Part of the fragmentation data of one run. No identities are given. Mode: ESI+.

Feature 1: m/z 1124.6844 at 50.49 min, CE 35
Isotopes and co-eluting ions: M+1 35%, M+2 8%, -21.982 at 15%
#mass, I(rel)
1066.6052, 100
1065.6349, 84
1106.6389, 26
1105.6676, 17
995.5640, 6
994.5696, 6
1096.6760, 4
1095.6472, 4
1038.6328, 4

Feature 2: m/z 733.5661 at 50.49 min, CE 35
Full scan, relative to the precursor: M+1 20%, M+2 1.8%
#mass, I(rel)
571.4322, 100
570.3969, 26
553.4753, 10
552.3685, 4

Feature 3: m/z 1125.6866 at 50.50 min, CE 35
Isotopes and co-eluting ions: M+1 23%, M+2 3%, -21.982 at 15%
#mass, I(rel)
1067.6289, 100
1066.5598, 82
1107.6320, 24
1106.6218, 15
996.6211, 6
995.6111, 5
1097.6313, 4
1039.6630, 4
1038.6340, 3

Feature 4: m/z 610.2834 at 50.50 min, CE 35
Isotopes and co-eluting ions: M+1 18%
#mass, I(rel)
448.2001, 100
397.2419, 99
449.2967, 25
398.2305, 25
577.2851, 21
195.1230, 14
436.1813, 14
365.2643, 11
368.1700, 10
578.3767, 9

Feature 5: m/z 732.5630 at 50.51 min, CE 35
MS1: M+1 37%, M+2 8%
#mass, I(rel)
570.3663, 100
552.5327, 10

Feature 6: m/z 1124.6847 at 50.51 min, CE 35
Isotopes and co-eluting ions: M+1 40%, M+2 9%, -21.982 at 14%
#mass, I(rel)
1066.6415, 100
1065.6602, 34
1106.6720, 23
1105.7683, 9
995.5574, 7
1038.7122, 3

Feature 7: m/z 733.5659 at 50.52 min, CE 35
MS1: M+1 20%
#mass, I(rel)
571.3570, 100
570.4908, 29
553.5870, 11
715.4597, 5
552.9717, 5

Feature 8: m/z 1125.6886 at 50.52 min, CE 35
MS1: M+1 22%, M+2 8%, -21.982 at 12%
#mass, I(rel)
1067.6428, 100
1066.6691, 64
1107.6935, 27
1106.6643, 17
1065.9999, 11
996.6211, 7
995.5850, 5
1039.5977, 4
1097.7368, 4

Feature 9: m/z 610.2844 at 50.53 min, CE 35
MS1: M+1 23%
#mass, I(rel)
448.1979, 100
397.2286, 87
398.3098, 43
449.3013, 39
577.3254, 21
436.1242, 15
195.0996, 15
578.2144, 13
365.2388, 12
368.1752, 12

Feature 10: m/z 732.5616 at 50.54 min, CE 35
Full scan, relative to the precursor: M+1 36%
#mass, I(rel)
570.3322, 100
552.4417, 9

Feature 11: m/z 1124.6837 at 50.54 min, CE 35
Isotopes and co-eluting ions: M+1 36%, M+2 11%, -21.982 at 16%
#mass, I(rel)
1066.6038, 100
1065.5851, 34
1106.6943, 20
1105.8329, 12
995.6108, 7
1038.8002, 4
994.6675, 3

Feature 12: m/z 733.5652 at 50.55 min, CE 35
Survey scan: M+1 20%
#mass, I(rel)
571.4990, 100
570.4454, 26
553.5981, 8

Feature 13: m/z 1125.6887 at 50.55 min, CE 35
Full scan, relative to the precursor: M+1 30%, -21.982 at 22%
#mass, I(rel)
1066.7048, 100
1067.6665, 93
1107.6322, 25
1106.6630, 24
1065.9395, 10
995.6166, 7
996.6440, 6
1096.6064, 4
1038.7788, 4
1097.7351, 3

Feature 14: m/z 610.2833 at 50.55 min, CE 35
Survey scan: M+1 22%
#mass, I(rel)
448.2718, 100
397.2307, 97
398.1968, 38
449.2686, 34
577.2607, 21
195.0822, 16
368.2678, 12
578.2770, 12
436.1749, 11
365.2429, 11

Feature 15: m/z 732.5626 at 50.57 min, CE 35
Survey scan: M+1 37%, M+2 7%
#mass, I(rel)
570.3683, 100
552.4446, 9

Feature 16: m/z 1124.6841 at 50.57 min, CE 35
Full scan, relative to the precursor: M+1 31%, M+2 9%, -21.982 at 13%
#mass, I(rel)
1066.6232, 100
1065.6766, 97
1106.6116, 27
1105.6598, 22
994.5845, 6
995.6879, 6
1038.6389, 4
1037.6128, 4
1096.6641, 4
1095.6528, 4

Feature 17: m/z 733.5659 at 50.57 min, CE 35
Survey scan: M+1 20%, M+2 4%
#mass, I(rel)
571.3975, 100
553.3384, 17
570.4319, 13
716.2425, 5
715.3867, 5

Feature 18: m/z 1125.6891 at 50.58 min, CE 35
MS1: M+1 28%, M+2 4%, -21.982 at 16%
#mass, I(rel)
1067.6240, 100
1066.6040, 79
1107.6428, 25
1106.6537, 17
996.6294, 6
995.7137, 5
1038.7040, 4
1039.6523, 4
1096.5588, 3
1097.6271, 3

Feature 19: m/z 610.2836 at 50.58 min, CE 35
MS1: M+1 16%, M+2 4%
#mass, I(rel)
448.1873, 100
397.2603, 92
449.2976, 27
398.2956, 26
577.3043, 20
195.1671, 14
436.2377, 14
365.2518, 12
368.1361, 10
578.3062, 8

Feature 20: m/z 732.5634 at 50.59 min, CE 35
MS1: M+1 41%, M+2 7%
#mass, I(rel)
570.3785, 100
552.5260, 7

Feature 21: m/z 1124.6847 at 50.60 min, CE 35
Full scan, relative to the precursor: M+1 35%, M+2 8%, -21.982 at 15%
#mass, I(rel)
1066.6321, 100
1065.5939, 60
1106.6218, 26
1105.6665, 13
994.5446, 6
995.5869, 6
1096.7195, 4
1038.6321, 4

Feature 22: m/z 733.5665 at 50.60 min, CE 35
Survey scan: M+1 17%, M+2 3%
#mass, I(rel)
571.5069, 100
570.5414, 29
553.4584, 7
290.8997, 4
535.5379, 4

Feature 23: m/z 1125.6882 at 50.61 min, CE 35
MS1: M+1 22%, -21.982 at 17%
#mass, I(rel)
1067.6382, 100
1066.6249, 94
1107.7008, 25
1106.6406, 20
996.6234, 6
995.6392, 6
1097.6570, 4
1038.9067, 4
1039.6987, 3

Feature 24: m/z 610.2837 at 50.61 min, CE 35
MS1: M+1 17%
#mass, I(rel)
397.2581, 100
448.2513, 93
577.2829, 24
449.2945, 23
398.2899, 23
195.1813, 14
436.1951, 14
368.1903, 12
365.2088, 12
578.2820, 9

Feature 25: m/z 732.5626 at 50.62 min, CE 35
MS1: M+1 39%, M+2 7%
#mass, I(rel)
570.4365, 100
552.5314, 9

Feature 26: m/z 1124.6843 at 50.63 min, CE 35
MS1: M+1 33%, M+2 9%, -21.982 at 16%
#mass, I(rel)
1066.6938, 100
1065.8264, 55
1106.6288, 27
1105.5836, 9
995.6011, 8
994.6045, 5
1096.5427, 5
1038.7767, 3

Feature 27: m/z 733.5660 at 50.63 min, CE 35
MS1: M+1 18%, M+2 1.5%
#mass, I(rel)
571.4788, 100
570.6835, 37
553.5075, 17
715.5706, 8
611.9200, 5
522.4507, 3
623.6754, 3
521.2893, 3

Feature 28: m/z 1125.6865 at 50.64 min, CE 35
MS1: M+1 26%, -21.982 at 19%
#mass, I(rel)
1067.6327, 100
1066.6748, 36
1107.6028, 27
1106.5872, 7
996.6755, 5
1065.9078, 4
995.8202, 3
1097.6824, 3
1039.6953, 3

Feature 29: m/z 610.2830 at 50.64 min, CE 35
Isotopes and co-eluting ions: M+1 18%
#mass, I(rel)
397.2827, 100
448.2063, 98
449.3056, 23
398.2975, 23
577.2990, 22
195.1048, 15
436.1198, 14
365.2966, 12
368.1656, 12
578.3015, 8

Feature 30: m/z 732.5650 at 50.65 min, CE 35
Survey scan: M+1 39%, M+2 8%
#mass, I(rel)
570.3776, 100
552.4573, 9

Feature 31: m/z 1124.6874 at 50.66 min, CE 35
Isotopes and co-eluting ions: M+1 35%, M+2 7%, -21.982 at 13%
#mass, I(rel)
1066.6233, 100
1065.6195, 54
1106.6373, 26
1105.6713, 12
995.6711, 8
994.5894, 5
1038.6672, 4

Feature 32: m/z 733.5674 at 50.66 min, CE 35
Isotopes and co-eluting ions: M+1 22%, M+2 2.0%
#mass, I(rel)
571.4644, 100
570.6821, 57
553.3281, 21
715.4788, 10
659.4349, 5
623.5247, 5
494.2917, 4
424.2771, 4
521.3261, 4
535.3489, 3

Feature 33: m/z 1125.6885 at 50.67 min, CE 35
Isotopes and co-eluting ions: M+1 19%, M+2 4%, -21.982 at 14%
#mass, I(rel)
1067.6763, 100
1066.8171, 79
1107.6897, 26
1106.7889, 20
1066.0647, 13
996.6616, 7
995.6456, 7
1097.8109, 4
1039.7371, 4

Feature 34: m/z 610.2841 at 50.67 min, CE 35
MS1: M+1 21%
#mass, I(rel)
448.2358, 100
397.2496, 97
449.2024, 23
577.3276, 21
398.2985, 20
436.1424, 14
195.1471, 13
365.3016, 11
368.2639, 10
578.2598, 10

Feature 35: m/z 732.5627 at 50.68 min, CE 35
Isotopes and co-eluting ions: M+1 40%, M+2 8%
#mass, I(rel)
570.3512, 100
552.5870, 9

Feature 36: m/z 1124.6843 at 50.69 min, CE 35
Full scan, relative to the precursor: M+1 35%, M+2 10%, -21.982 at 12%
#mass, I(rel)
1066.5819, 100
1065.5950, 30
1106.6758, 24
1105.7651, 7
995.5759, 6
1038.6620, 3
1067.5189, 3

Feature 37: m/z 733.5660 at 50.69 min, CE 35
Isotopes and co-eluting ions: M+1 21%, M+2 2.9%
#mass, I(rel)
571.3940, 100
570.3478, 14
553.5378, 10
715.6638, 10
520.3746, 5
521.4015, 5
533.2145, 4
697.0786, 3
455.3658, 3
572.1028, 3

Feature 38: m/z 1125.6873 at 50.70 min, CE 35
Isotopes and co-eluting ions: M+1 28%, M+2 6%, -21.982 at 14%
#mass, I(rel)
1066.5859, 100
1067.6331, 81
1107.6200, 24
1106.6323, 21
995.7239, 5
996.6270, 4
1038.5474, 4
1096.6379, 4

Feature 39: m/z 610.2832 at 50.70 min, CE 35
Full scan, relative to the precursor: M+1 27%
#mass, I(rel)
448.2478, 100
397.2212, 91
449.2203, 31
398.2345, 30
577.3248, 21
436.1204, 14
195.1223, 14
578.3059, 12
365.2272, 11
368.2040, 11

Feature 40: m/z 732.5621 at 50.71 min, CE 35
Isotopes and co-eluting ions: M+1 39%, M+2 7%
#mass, I(rel)
570.3597, 100
552.4523, 9
520.3125, 3

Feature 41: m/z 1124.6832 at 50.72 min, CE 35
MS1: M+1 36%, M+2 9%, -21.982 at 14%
#mass, I(rel)
1066.6147, 100
1065.6469, 92
1106.6550, 25
1105.6589, 22
994.5664, 7
995.5646, 6
1038.6467, 4
1096.8158, 3
1037.7114, 3
1095.6454, 3

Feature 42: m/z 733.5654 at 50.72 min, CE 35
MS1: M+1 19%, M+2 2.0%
#mass, I(rel)
571.3913, 100
570.4409, 20
520.4391, 10
715.5258, 9
553.3132, 9
716.1403, 6
521.5145, 5
561.8592, 5
692.6236, 4
701.7767, 4

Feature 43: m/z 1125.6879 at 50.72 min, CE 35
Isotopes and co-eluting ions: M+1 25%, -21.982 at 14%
#mass, I(rel)
1067.6036, 100
1066.6038, 62
1107.7020, 26
1106.8361, 13
996.6863, 7
995.5876, 5
1097.6636, 4
1039.6750, 3

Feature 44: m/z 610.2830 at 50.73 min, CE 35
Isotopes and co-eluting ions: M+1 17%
#mass, I(rel)
448.2217, 100
397.2656, 97
449.2838, 26
398.2662, 23
577.2869, 18
195.0852, 15
436.1561, 15
365.3076, 11
368.1610, 11
578.3759, 9

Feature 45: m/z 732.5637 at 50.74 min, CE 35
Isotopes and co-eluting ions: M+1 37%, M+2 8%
#mass, I(rel)
570.3336, 100
552.3768, 12
714.5459, 4

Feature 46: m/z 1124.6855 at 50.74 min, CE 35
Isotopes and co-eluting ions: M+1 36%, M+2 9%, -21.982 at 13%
#mass, I(rel)
1066.6167, 100
1065.7256, 77
1106.6239, 26
1105.6587, 17
995.5902, 7
994.6150, 6
1038.6959, 4
1096.7222, 4
1095.5881, 3

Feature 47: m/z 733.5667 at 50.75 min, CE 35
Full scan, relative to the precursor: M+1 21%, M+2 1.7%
#mass, I(rel)
571.3983, 100
570.4636, 28
521.2197, 21
612.3875, 13
520.1865, 12
519.4012, 12
553.3964, 8
717.7858, 7
338.2894, 5
532.3720, 5

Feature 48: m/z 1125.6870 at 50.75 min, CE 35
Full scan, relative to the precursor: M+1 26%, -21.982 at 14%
#mass, I(rel)
1066.6979, 100
1067.6335, 96
1106.6045, 26
1107.6208, 25
1066.0690, 20
995.6327, 8
996.6140, 5
1039.7664, 4
1096.6345, 4
1097.7854, 3

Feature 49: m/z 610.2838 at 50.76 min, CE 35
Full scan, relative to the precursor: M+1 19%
#mass, I(rel)
448.2451, 100
397.2888, 93
449.2496, 30
398.2653, 29
577.2901, 22
195.0926, 15
436.1691, 14
365.2281, 12
368.1853, 11
578.3640, 10

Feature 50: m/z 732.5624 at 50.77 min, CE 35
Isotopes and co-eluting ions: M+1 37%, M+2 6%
#mass, I(rel)
570.4062, 100
552.3929, 7
520.3356, 5
519.3462, 4

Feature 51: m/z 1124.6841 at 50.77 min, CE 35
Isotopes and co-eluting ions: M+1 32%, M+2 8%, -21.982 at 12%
#mass, I(rel)
1066.6995, 100
1065.7930, 63
1106.6765, 23
1105.8218, 16
995.6359, 7
994.6350, 7
1096.6880, 4

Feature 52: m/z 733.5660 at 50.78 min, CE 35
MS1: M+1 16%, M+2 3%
#mass, I(rel)
571.5099, 100
570.4360, 27
521.4415, 19
715.3623, 17
553.4734, 12
552.4014, 7
455.3067, 6
711.3955, 5
579.6244, 5
697.4511, 4

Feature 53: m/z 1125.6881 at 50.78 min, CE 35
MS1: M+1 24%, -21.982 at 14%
#mass, I(rel)
1067.6111, 100
1066.6062, 48
1107.7808, 25
1106.6475, 10
996.5740, 5
995.6311, 4
1097.7695, 4
1039.6846, 3

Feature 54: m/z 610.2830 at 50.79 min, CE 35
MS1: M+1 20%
#mass, I(rel)
448.2587, 100
397.2417, 99
398.3115, 25
449.2124, 25
577.2464, 23
195.0758, 15
436.1230, 14
368.1993, 11
365.2661, 10
578.3556, 9

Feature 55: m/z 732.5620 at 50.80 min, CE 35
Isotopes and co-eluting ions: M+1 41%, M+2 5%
#mass, I(rel)
570.3605, 100
552.4249, 9
519.3158, 7
520.3911, 6
714.5818, 3
454.3610, 3

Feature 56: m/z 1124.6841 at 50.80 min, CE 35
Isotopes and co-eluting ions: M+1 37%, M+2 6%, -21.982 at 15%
#mass, I(rel)
1066.6134, 100
1065.6313, 51
1106.7001, 24
1105.7897, 15
995.6320, 6
994.7300, 5
1038.5764, 4
1096.7543, 4

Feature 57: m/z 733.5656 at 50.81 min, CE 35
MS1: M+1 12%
#mass, I(rel)
571.5000, 100
570.4472, 41
553.2568, 15
715.6750, 12
455.1455, 9
454.1413, 7
521.3408, 7
519.4198, 5
576.7308, 5
623.3876, 4

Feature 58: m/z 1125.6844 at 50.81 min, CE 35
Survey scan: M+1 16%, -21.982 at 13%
#mass, I(rel)
1067.6815, 100
1066.7914, 84
1107.6195, 34
1106.5688, 16
1065.9402, 10
996.5886, 9
995.5753, 6
1097.6501, 5
1039.5848, 4

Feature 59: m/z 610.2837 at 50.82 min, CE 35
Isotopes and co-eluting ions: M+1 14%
#mass, I(rel)
448.2887, 100
397.2470, 92
398.2181, 33
449.2758, 32
577.3542, 21
195.1164, 16
436.1093, 15
365.2255, 10
578.4002, 10
368.1633, 9

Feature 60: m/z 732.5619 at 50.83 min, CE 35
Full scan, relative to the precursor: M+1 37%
#mass, I(rel)
570.4307, 100
552.4415, 9
519.3268, 7
714.4851, 5
520.4050, 4

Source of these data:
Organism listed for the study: Brassica oleracea var. capitata
Instrument: LTQ-FT (Thermo Fisher Scientific)
Sample: tissue: leaf; organism: Brassica oleracea var. capitata; cultivar: T-767
Project: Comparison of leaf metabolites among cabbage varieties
